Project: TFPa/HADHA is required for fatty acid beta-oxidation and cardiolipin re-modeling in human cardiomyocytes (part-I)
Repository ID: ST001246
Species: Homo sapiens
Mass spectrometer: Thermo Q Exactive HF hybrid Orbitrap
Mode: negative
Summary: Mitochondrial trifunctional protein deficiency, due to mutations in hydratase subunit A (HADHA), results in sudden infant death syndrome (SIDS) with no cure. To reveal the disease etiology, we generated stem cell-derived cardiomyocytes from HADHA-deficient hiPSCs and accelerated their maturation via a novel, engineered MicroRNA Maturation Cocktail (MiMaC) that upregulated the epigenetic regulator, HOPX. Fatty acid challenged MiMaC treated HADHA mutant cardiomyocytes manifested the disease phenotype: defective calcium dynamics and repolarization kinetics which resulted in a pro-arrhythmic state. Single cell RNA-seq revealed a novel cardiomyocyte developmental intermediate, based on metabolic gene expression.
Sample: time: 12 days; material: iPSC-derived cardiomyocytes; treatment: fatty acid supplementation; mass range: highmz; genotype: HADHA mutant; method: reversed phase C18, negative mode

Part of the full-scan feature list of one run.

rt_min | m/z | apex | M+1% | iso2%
6.53 | 1560.2564 | 2.4e4 | - | -
6.54 | 1742.3264 | 4.4e4 | - | -
6.54 | 1834.3571 | 2.7e4 | 124 | 73
6.54 | 1820.3440 | 2.4e4 | 95 | -
6.54 | 1355.8773 | 1.3e5 | - | -
6.54 | 1769.3655 | 7.4e4 | - | -
6.54 | 1566.2401 | 7.4e4 | - | -
6.54 | 1415.8994 | 6.7e4 | 86 | 41
6.54 | 1738.3418 | 6.4e4 | 93 | -
6.54 | 1539.2635 | 6.1e4 | 76 | -
6.54 | 1443.1189 | 6.0e4 | - | -
6.54 | 1392.1748 | 5.4e4 | 83 | 60
6.54 | 1322.1333 | 5.2e4 | 85 | -
6.54 | 1571.2669 | 3.3e4 | 37 | -
6.54 | 1449.1406 | 3.1e4 | - | -
6.54 | 1829.3776 | 2.6e4 | 93 | -
6.54 | 1757.3682 | 2.4e4 | 59 | -
6.54 | 1401.8806 | 2.4e4 | - | -
6.54 | 1771.3432 | 2.1e4 | - | -
6.54 | 1253.9004 | 2.1e4 | 79 | -
6.54 | 1579.9784 | 2.1e4 | - | -
6.54 | 1296.9037 | 2.1e4 | - | -
6.54 | 1506.2263 | 2.0e4 | - | -
6.55 | 1491.2020 | 4.9e4 | 80 | -
6.55 | 1684.8709 | 4.9e4 | 108 | 60
6.55 | 1817.4026 | 3.3e4 | 99 | -
6.55 | 1842.3533 | 2.5e4 | - | -
6.55 | 1828.3374 | 2.4e4 | - | -
6.56 | 1670.8557 | 3.1e4 | - | -
6.56 | 1493.2229 | 2.1e4 | 50 | -
6.56 | 1768.3783 | 1.3e5 | - | -
6.56 | 1664.8545 | 8.6e4 | 136 | -
6.56 | 1664.3304 | 7.8e4 | - | -
6.56 | 1671.8587 | 6.8e4 | 111 | 62
6.56 | 1677.3656 | 4.7e4 | 164 | -
6.56 | 1712.8562 | 2.2e4 | 62 | -
6.56 | 1698.3524 | 2.0e4 | - | -
6.57 | 1356.8804 | 1.1e5 | 44 | 18
6.57 | 1565.2366 | 7.2e4 | - | -
6.57 | 1402.1152 | 3.7e4 | - | -
6.57 | 1706.3558 | 3.4e4 | 106 | 69
6.57 | 1553.2752 | 2.7e4 | 115 | -
6.57 | 1418.1917 | 2.7e4 | 110 | 51
6.57 | 1819.4100 | 2.3e4 | - | -
6.57 | 1624.3535 | 2.8e4 | 101 | 64
6.57 | 1639.3251 | 2.7e4 | 71 | 76
6.57 | 1703.3809 | 2.2e4 | 75 | 56
6.57 | 1658.8524 | 4.4e4 | 97 | 79
6.58 | 1401.1119 | 4.8e4 | - | -
6.58 | 1643.2751 | 3.2e4 | - | -
6.58 | 1473.1543 | 2.8e4 | 100 | -
6.58 | 1613.7859 | 2.8e4 | - | -
6.58 | 1403.1188 | 2.6e4 | - | -
6.58 | 1994.6150 | 2.6e4 | - | -
6.58 | 1645.8419 | 2.2e4 | - | -
6.59 | 1726.3404 | 1.7e5 | 110 | 67
6.59 | 1740.3537 | 1.6e5 | 98 | 65
6.59 | 1689.3519 | 8.8e4 | - | -
6.59 | 1714.3394 | 8.0e4 | 77 | 63
6.59 | 1743.3380 | 6.9e4 | 72 | -
6.59 | 1712.3263 | 4.6e4 | 100 | -
6.59 | 1513.2505 | 3.6e4 | 102 | -
6.59 | 1675.3383 | 3.2e4 | - | -
6.59 | 1598.3347 | 3.2e4 | 95 | -
6.59 | 1527.2590 | 2.9e4 | 83 | 53
6.59 | 1808.3424 | 2.8e4 | 103 | 60
6.59 | 1639.8322 | 2.2e4 | - | -
6.59 | 1646.8387 | 2.1e4 | 119 | 99
6.60 | 1702.3295 | 4.9e4 | - | -
6.61 | 1576.2096 | 2.1e4 | - | -
6.61 | 1648.3234 | 8.6e4 | 41 | -
6.61 | 1700.3280 | 6.9e4 | 112 | -
6.61 | 1729.3141 | 4.3e4 | 97 | 62
6.61 | 1745.3289 | 3.5e4 | 68 | -
6.61 | 1622.2926 | 3.3e4 | - | -
6.61 | 1556.2885 | 2.7e4 | - | -
6.62 | 1717.3214 | 4.8e4 | 96 | 73
6.62 | 1499.9207 | 3.8e4 | 84 | 42
6.62 | 1756.3407 | 3.4e4 | - | -
6.62 | 1691.3127 | 3.0e4 | 78 | -
6.62 | 1666.3052 | 2.5e4 | 47 | -
6.62 | 1782.3351 | 2.3e4 | 83 | 55
6.62 | 1703.2889 | 2.9e4 | 88 | 56
6.63 | 1690.3313 | 3.8e4 | - | -
6.63 | 1665.3014 | 3.7e4 | - | -
6.63 | 1557.2961 | 3.1e4 | - | -
6.63 | 1626.2187 | 2.7e4 | 100 | 68
6.63 | 1720.2950 | 2.4e4 | 74 | -
6.63 | 1639.2835 | 3.2e4 | - | -
6.63 | 1436.2044 | 6.7e4 | 96 | 50
6.63 | 1410.1886 | 3.9e4 | 96 | 66
6.64 | 1571.2183 | 3.9e4 | - | -
6.65 | 1570.2168 | 3.9e4 | - | -
6.65 | 1217.7968 | 3.1e4 | - | -
6.65 | 1653.2381 | 2.8e4 | - | -
6.65 | 1572.2243 | 2.3e4 | 45 | -
6.65 | 1213.7630 | 2.3e4 | - | -
6.65 | 1464.9648 | 3.1e4 | 51 | -
6.68 | 1462.2220 | 4.0e4 | 102 | 53
6.68 | 1596.2357 | 3.5e4 | 106 | 62
